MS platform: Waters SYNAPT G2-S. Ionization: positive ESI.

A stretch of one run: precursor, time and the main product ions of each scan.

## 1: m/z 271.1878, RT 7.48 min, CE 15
105.0697:999 101.0075:713 147.1180:673 191.1029:632 229.9442:591 173.0945:550 271.1915:550 130.9691:489 123.1192:482 159.1037:428 161.1323:367 109.0039:347 145.1077:326 155.8593:326

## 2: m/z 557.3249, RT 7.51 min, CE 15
205.0349:999 438.2960:790 557.3326:294 438.2831:273 215.0357:211 460.2760:205 478.2907:202 557.3199:192 405.7289:162 358.3645:159 411.2377:138 142.9405:135 262.0474:123 532.3207:120

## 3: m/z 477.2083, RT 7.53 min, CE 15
438.3004:999 460.2016:471 347.2240:452 477.2027:377 177.0926:358 217.1582:232 405.2489:226 164.9211:207 244.0758:207 352.1108:207 347.9289:188 437.0983:188 303.2169:182 256.9411:151

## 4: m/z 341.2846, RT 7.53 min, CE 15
240.2317:999 199.0197:757 258.1702:696 137.0952:681 119.0872:651 139.1147:560 196.0892:500 241.2369:484 311.0690:424 283.1654:409 267.2060:394 222.9752:393 254.1110:379 203.1446:363

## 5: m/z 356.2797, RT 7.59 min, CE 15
316.9835:999 213.1645:808 239.1752:744 274.0585:680 184.8886:531 188.1517:531 262.1905:531 164.1316:489 120.9991:468 181.8696:468 212.9156:468 163.0167:425 131.0851:404 201.1307:404

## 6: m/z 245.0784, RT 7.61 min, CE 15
232.1014:999 145.1023:926 206.7799:560 203.1235:536 199.0351:508 124.0877:414 135.0675:390 159.0804:390 131.0716:366 148.0922:364

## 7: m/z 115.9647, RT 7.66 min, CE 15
115.0552:999

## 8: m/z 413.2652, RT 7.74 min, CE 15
270.1404:999 118.9678:799 313.3070:672 364.9397:654 358.9344:636 371.8068:636 291.8439:617 248.9809:600 371.1574:527 413.2693:508 220.8103:472 309.2597:472 341.8077:454 245.0821:436

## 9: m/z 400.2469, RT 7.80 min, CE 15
377.0459:999 114.9837:799 119.0592:672 240.9651:654 199.1442:563 330.2191:490 184.0727:472 147.1163:418 253.8080:418 143.0854:363 244.9258:363 377.2457:363 168.8926:345 268.9374:345

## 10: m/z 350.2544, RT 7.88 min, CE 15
209.8748:999 116.0645:744 115.0954:725 198.1573:725 143.0888:705 153.0725:705 158.0951:666 118.8730:646 155.0855:646 116.0916:607 239.7907:450 205.8315:392 189.0683:353

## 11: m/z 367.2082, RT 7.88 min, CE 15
251.9975:999 265.1430:908 157.9887:659 169.8746:613 158.0992:590 209.1914:590 211.0606:522 293.1469:431 332.7942:431 309.1735:386 280.1138:386 120.8839:377 299.2921:340

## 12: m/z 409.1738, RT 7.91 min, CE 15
409.1765:999 401.4440:121 227.1450:109 273.0157:84 156.1407:72 205.1034:72 365.0785:72 370.8510:72 233.8925:70 133.8894:68 311.6995:60 299.1962:58 244.8872:53 221.1774:51

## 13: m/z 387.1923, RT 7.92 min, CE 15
266.7710:999 266.7503:905 331.1280:719 149.0205:377 175.0152:197 209.0336:177 364.2651:177 275.0708:172 146.9163:162 198.0804:128 221.8768:113 345.1433:113 373.3189:113 157.0643:98

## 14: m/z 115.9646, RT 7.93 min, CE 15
114.4053:999

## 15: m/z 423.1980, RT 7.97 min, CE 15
423.1984:999 270.3175:5 336.3009:5

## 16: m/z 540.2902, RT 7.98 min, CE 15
374.1528:999 357.2763:749 387.7871:711 140.0678:596 485.2918:557 417.2951:500 430.1181:461 412.3735:403 282.9476:384 343.2200:384 351.0626:384 446.8049:384 356.9804:365 222.9866:346

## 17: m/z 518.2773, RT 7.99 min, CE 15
191.9643:999 302.9999:356 494.7772:228 518.2836:193 369.1266:183 324.2177:178 221.0084:158 345.2814:153 181.1224:148 321.2613:109 185.8902:104 341.7869:104 436.1471:104 140.9901:99

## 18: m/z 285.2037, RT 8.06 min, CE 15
262.2940:999 285.2005:959 156.8901:506 188.0480:352 230.0583:288 174.8664:286 115.0539:275 197.0929:250 174.8615:220 271.0763:211 235.8945:186 176.8633:185 120.0919:179 146.0989:179

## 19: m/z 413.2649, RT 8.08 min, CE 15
413.2650:999 112.9703:690 106.0663:485 287.2289:436 160.0090:418 189.8682:418 142.9759:381 125.0729:363 142.0202:327 144.0786:327 211.1369:327 396.0341:327 109.1030:309 159.1166:309

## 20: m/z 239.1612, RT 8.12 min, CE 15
131.0593:999 196.1167:699 163.8444:624 205.0867:599 158.0989:575 130.0651:524 104.0511:500 168.8873:496 118.0639:450 236.1111:350

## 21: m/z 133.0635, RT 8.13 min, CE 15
133.0628:999 101.0987:726 119.9568:318

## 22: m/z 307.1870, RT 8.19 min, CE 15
209.8716:999 209.8775:848 170.1518:759 110.9746:693 239.1717:581 156.0121:469 144.0843:335 293.1403:335

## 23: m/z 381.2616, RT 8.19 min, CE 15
241.1176:999 167.1922:590 221.1107:363 328.1907:348 168.9015:346 111.0666:333 175.9669:303 177.9889:242 301.8612:227 255.1502:212

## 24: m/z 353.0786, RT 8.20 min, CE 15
315.1504:999 282.2808:837 230.1564:697 165.8760:674 247.1670:670 334.7411:651 182.8815:558 336.4155:558 205.9076:530 173.1341:511 271.7476:511 240.7935:488 311.0827:488 278.2450:465

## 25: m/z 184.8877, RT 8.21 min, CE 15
130.0668:999 152.1085:884 156.0832:690 102.9563:577 158.0860:577 100.9559:538

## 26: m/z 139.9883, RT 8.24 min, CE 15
118.9644:999 100.9552:863 131.0316:759 115.8733:726 104.0283:681 136.8440:681

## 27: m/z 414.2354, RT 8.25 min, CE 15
414.2373:999 396.2188:230 397.2374:101 329.1635:90 314.1455:88 225.9103:71 398.2837:71 396.2283:67 403.1223:67 382.8470:60 144.9296:58 209.1393:56 115.0381:52 353.8665:52

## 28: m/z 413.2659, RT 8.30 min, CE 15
256.9933:999 381.2378:976 198.1378:818 348.2507:772 156.9807:749 204.9105:749 358.0848:749 107.9787:704 384.0333:704 363.9214:636 359.2385:545 130.0501:522 214.9005:522 302.6766:500

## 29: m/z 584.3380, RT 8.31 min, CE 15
122.0641:999 427.7231:949 584.3336:866 397.0218:733 218.8672:600 198.1942:550 446.9114:516 481.5186:516 538.3064:466 374.1403:433 431.9627:433 123.0564:383 346.3313:383 379.9415:366

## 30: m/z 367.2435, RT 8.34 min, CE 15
136.0722:999 367.2421:645 321.2458:603 296.3039:520 253.8877:479 157.9673:458 254.8641:416 132.0892:395 276.2206:395 110.0588:354 168.0846:349 166.0826:312 200.0678:291

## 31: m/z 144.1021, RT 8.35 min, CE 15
144.1021:999

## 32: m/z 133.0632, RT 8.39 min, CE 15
115.9685:999 117.9628:916 126.9593:791 102.9559:708 115.0524:624 131.0261:624

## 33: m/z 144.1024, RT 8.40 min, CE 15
133.0859:999 144.1023:687

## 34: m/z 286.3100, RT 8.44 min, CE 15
286.3139:999 128.1091:857 160.0164:576 240.2384:536 130.0632:495 183.9283:469 230.1867:415 286.3066:404 105.0721:294 205.1588:281 159.1124:254 217.8902:254 171.8541:241 169.8647:228

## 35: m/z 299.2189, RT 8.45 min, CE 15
184.8906:999 253.0864:793 124.0741:757 149.1368:756 167.2073:702 188.1393:647 153.0211:579 175.1213:558 275.1084:558 297.1660:500 213.0641:470 241.1667:470 145.9186:441 176.8580:441

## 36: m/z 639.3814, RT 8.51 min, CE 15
639.3798:999 260.7508:39 287.1498:37 448.7014:32 588.3540:32 556.7832:31 528.7794:27 164.8779:27 478.9959:27 288.8290:26 208.9577:25 622.5980:25 595.0324:23 612.6801:23

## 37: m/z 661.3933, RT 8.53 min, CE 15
661.3939:999 606.0389:491 605.3246:377 316.1813:350 657.3834:292 369.9459:288 317.1899:269 259.0964:255 214.0093:246 316.1896:241 196.2107:223 635.3683:218 605.3339:200 552.8026:181

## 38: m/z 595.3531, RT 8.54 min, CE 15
595.3534:999 316.1865:73 228.2366:33 357.9014:29 278.1220:27 477.1109:26 553.8008:26 420.2824:26 508.3798:23 397.2104:22 504.0443:21 222.1862:20 244.1303:20 395.2333:19

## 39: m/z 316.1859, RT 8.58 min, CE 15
316.1863:999 223.1474:64 234.1439:44 164.8243:40 311.0817:40 166.8722:38 117.0177:37 163.0779:35 206.2261:35 298.1765:33 209.0808:28 302.1637:26 185.0809:25 188.1365:23

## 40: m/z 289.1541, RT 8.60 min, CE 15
199.1491:999 177.1251:971 202.0999:943 124.0401:860 132.0825:833 159.0963:805 157.0677:777 131.0489:638 177.8594:611 259.7438:583 229.1066:444 235.1244:416

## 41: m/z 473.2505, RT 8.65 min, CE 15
316.0754:999 473.2505:688 174.0154:596 238.1591:491 407.1459:438 448.6988:403 394.1151:368 422.0409:368 400.2097:350 216.8339:349 265.0147:333 248.7879:315 326.1964:315 357.3007:315

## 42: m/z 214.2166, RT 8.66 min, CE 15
142.0561:999 157.1006:739 202.1245:586 214.2190:478 135.9273:455

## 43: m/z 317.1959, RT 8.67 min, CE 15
278.0274:999 195.1345:473 218.1006:438 107.0879:403 299.0953:385 198.1359:365 155.9606:333 172.8555:298 179.0588:263 206.7998:263

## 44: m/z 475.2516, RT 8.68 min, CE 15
419.2278:999 166.0338:637 200.0985:551 460.3642:534 271.1520:517 140.0788:516 366.7666:500 123.0829:482 291.2805:448 297.1696:448 390.3422:448 121.9459:431 112.8967:413 390.1299:413

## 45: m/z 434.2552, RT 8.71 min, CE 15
434.2533:999 350.2592:184 111.8789:176 302.1571:134 359.3553:134 430.1519:130 304.1403:125 430.4382:125 334.7261:121 372.9357:121 420.2160:121 416.3718:117 335.1180:109 228.9659:96

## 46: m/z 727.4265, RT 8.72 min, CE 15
727.4276:999 683.7385:88 685.7142:52 703.7383:48 684.0700:40 683.3966:30 518.5530:29 692.4078:28 675.0557:27 677.0988:27 703.4064:26 701.2122:25 714.8599:24 573.3131:23

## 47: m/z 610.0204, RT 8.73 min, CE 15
610.0242:999 610.0127:263 591.3267:41 530.8398:40 603.3248:38 287.1410:34 407.2015:28 559.2986:28 595.3424:28 492.9240:27 579.2589:27 493.2681:25 523.8994:25 577.1655:25

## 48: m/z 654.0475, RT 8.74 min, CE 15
654.0464:999 271.1525:21 627.1107:18 610.0161:14 645.4295:14 507.2718:13 595.3370:13 610.3447:13 471.2487:12 581.3001:11 625.6815:10 525.2868:10 560.3027:9 451.2259:9

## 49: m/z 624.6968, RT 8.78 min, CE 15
624.6969:999 391.1957:10 551.3006:8 451.2300:8 271.1522:7 199.0917:6 595.3300:5 600.6743:5 582.6480:5 375.1973:5

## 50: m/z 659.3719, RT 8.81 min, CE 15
639.3713:999 659.3708:724 640.0345:511 639.7056:335 600.6714:173 567.0009:145 485.2673:142 534.7603:138 563.2214:136 616.0113:136 610.0159:134 615.3470:129 308.9451:114 168.8441:105

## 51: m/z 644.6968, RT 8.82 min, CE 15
644.6971:999 625.0292:465 566.3278:302 625.3680:282 624.6898:276 625.6942:193 625.3495:167 601.3420:163 621.3557:159 335.1292:151 631.6357:146 335.1226:132 595.6767:121 133.0862:118

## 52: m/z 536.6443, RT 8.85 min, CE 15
536.6439:999 331.1705:7 479.2420:6 315.1772:6 185.0774:6 287.1442:5 121.0646:5 407.2024:5 507.2814:5

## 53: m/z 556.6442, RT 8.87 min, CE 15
536.9828:999 536.6433:336 537.3146:226 556.6422:123 534.2853:80 451.2382:59 534.6231:59 425.3269:47 538.3055:47 536.7368:46 501.8265:45 100.9921:43 155.0691:43 206.0739:43

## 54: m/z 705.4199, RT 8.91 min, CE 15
705.4197:999 662.3668:9 663.3682:6 662.8662:5 639.3889:5

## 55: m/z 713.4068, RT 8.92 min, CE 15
713.4071:999 683.4066:65 683.9109:29 639.3886:14 617.4402:12 510.6506:9 534.6769:9 460.6512:8 690.0620:8 362.8645:8 496.8622:8 697.2906:7 291.2341:7 368.7337:7

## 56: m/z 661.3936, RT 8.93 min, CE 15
661.3939:999 618.8395:6

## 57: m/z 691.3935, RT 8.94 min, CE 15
691.3923:999 661.3957:105 689.8453:31 536.6497:24 681.3961:23 669.7273:20 594.8568:19 658.8920:18 662.3955:17 684.1584:15 594.3438:15 464.9142:14 661.9000:14 688.2307:13

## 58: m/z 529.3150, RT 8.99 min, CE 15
529.3151:999 287.1463:7 507.2848:6 486.2600:6 419.2204:6 375.1926:6 271.1545:6 155.0691:5

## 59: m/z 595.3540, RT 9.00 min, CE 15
595.3535:999 575.9913:19 375.7080:16 571.3340:15 199.0957:15 567.1751:14 575.8046:13 574.9897:12 555.9822:11 560.0424:11 584.1035:11 270.9943:10 542.8183:10 568.3019:9

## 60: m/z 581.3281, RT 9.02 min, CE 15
581.3344:999 581.3221:812 517.3789:193 560.9984:193 551.3162:188 551.3448:183 561.3183:170 245.1487:167 164.8222:157 361.1968:157 199.0917:154 184.8898:151 247.1394:151 311.2961:151

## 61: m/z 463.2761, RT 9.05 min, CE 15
463.2766:999 391.1961:27 358.0131:23 375.2009:22 386.2557:17 103.0112:16 291.1035:15 202.1006:15 271.1562:14 331.6703:12 337.1496:12 227.1984:11 376.2007:11 243.1167:11

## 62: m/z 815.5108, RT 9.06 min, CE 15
815.5108:999 729.3995:8 730.4050:5

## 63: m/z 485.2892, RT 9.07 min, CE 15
485.2893:999 392.3047:40 243.1248:34 243.1168:32 216.8370:32 316.8591:32 218.8343:30 447.2536:28 360.2049:27 417.6945:25 401.1236:21 466.9232:21 247.7437:20 445.2036:20

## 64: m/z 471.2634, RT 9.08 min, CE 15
456.5396:999 271.1483:633 463.2436:535 184.8886:464 147.0814:422 451.2276:422 122.0713:408 121.0642:380 254.1167:380 136.0840:324 180.0524:324 273.1347:324 133.0657:310 349.1857:310

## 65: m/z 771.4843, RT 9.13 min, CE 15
771.4835:999 771.9510:6 770.4485:5

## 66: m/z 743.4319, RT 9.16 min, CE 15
743.4313:999 712.4271:55 682.9026:22 594.8372:20 649.0569:20 363.7629:19 498.7779:18 116.0686:17 643.8195:16 614.9578:15 560.7110:14 581.7299:14 653.5716:14 713.2568:14

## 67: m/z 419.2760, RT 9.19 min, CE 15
419.2759:999 293.1367:52 259.9446:31 171.0632:26 413.3983:22 323.0752:22 300.8802:21 343.7871:21 304.0559:18 341.2675:18 401.3908:17 184.8905:16 220.9650:16 332.1316:16

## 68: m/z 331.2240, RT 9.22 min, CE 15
119.0859:999 274.2139:970 331.2271:705 276.1258:558 283.2309:558 205.1743:491 198.8655:470 203.8433:441 246.2897:411

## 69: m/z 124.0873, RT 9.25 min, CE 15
115.5589:999 110.2551:479

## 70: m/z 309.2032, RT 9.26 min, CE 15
181.0757:999 124.0224:788 120.0825:768 110.9726:672 267.1125:615 213.1301:596 197.0820:500 199.0874:480 273.7892:480 213.2094:461 267.1307:461 147.0931:403 155.0883:403 168.8951:384

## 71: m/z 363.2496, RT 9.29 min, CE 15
176.0834:999 305.1541:848 196.0769:818 307.0535:696 182.8953:636 204.0770:631 326.1371:605 172.1493:575 225.1392:545 188.1618:543 224.0423:515 305.9764:424

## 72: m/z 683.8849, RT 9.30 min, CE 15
356.0777:999 506.2956:965 341.6679:863 275.9573:795 492.2361:779 548.6592:694 518.2003:626 244.1285:610 594.8484:592 283.2673:587 568.3676:542 617.8725:542 307.0114:525 517.7206:525

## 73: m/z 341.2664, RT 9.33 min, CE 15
341.2659:999 196.0983:65 177.8591:42 158.0332:37 339.2076:37 158.9743:35 211.0606:35 300.3352:34 301.1377:34 138.0324:32 303.3110:31 196.8770:29 259.1031:29 154.1194:28

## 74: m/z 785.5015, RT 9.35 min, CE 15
785.4998:999 549.7241:136 726.7655:136 599.1047:126 630.3340:124 279.2957:73 358.8470:73 235.9169:68 738.9206:65 455.8777:61 398.8239:56 456.7709:49 765.7866:45 232.8930:41

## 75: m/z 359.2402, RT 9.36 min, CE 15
359.2390:999 319.0461:69 238.1284:61 316.1409:57 141.0736:53 303.1953:53 150.0911:50 242.0821:47 261.1245:44 132.1019:43 119.0871:42 215.0257:40 307.1752:39 184.8935:36

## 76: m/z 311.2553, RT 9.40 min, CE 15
245.7910:999 160.1115:890 176.0827:804 198.0965:718 172.1007:565 227.1292:565 155.0691:500 199.9086:478 112.9874:456 249.9510:456 198.1017:455 187.0012:434 238.2525:434 266.7862:432

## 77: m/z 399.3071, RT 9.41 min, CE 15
399.3084:999 283.2636:69 284.2659:39 144.0825:39 298.1539:32 325.2352:32 311.9055:30 383.2075:26 185.0607:25 160.1005:23 180.0783:22 160.0720:21 185.0193:16 311.2874:15

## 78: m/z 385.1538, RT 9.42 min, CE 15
280.1840:999 186.9166:888 328.0977:777 221.0943:733 159.0940:710

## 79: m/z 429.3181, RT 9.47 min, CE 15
429.3168:999 311.2963:214 353.0824:93 289.3070:69 407.4561:69 389.2431:67 287.1648:65 166.8119:61 255.1608:54 392.2786:52 312.2948:50 344.8140:46 316.2126:45 375.9983:45

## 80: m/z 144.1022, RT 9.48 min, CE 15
144.1033:999 100.0973:192 103.9521:96 105.9530:90

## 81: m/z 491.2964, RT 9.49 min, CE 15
491.3000:999 397.1028:232 238.8794:220 357.2377:184 169.1671:176 287.1564:176 357.2241:167 358.2306:108 378.8006:108 334.1536:100 278.1815:96 414.2961:92 428.5263:92 286.8159:88

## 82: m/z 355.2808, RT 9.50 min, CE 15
355.2854:999 230.1179:116 215.1470:109 338.0515:106 172.1693:90 162.1118:83 244.0228:80 179.1536:77 242.0433:77 313.2113:74 254.1354:71 262.0776:67 167.0110:58 168.9185:58

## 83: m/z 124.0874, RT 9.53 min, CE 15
117.1006:999 124.0887:535

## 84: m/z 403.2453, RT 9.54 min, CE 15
295.0916:999 351.1422:919 333.1622:717 200.8644:692 341.9622:680 351.1521:601 300.1460:570 201.0474:552 295.0836:516 232.1189:497 289.9600:478 316.6713:478 155.0877:460 147.1153:441

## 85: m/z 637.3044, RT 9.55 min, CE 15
283.2606:999 283.2675:658 255.2306:192 581.2333:182 403.0310:128 311.3039:116 393.0844:112 582.2404:108 485.4557:102 528.1851:100 417.2879:96 616.3073:85 311.2846:85 637.3008:84

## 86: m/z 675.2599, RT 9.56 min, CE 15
540.8757:999 547.3813:799 449.5052:637 675.2612:624 232.8169:550 511.2347:487 307.2643:450 332.1712:412 389.2073:412 475.7537:412 353.1541:400 469.1128:387 214.1166:362 337.8336:362

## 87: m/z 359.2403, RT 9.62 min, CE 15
359.2409:999 271.1564:71 119.0860:57 232.8130:43 185.0748:41 234.8075:34 180.9036:31 199.1494:29 303.1472:29 201.8627:28 204.1720:27 326.9830:27 344.8167:27 216.8371:25

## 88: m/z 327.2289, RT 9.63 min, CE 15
217.8844:999 272.1372:500 290.1068:500 282.1580:460 119.0121:420 244.9111:342 193.0860:302 247.1568:289 200.1432:250 212.1333:250 233.2436:250 117.9601:197 176.8610:197 275.0871:184

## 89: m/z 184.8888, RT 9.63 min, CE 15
107.0618:999 169.0738:705 115.0567:582 183.0887:558 148.0831:529 154.0616:441 171.0638:441

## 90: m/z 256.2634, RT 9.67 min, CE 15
256.2629:999 139.8280:243 149.1077:150 240.1186:140 175.0889:124 142.9355:119 159.1017:109 231.8996:104 121.1046:98 203.1572:98 210.9743:98 249.2915:93 122.0632:88 195.0776:88

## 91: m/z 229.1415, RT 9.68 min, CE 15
147.0953:999 105.0453:901 116.0505:853 174.0966:828 187.0968:755 109.0742:730 176.1579:682 147.0650:658 131.0641:634 132.0794:634 131.0736:609 124.0400:585 174.0731:536 189.1164:510
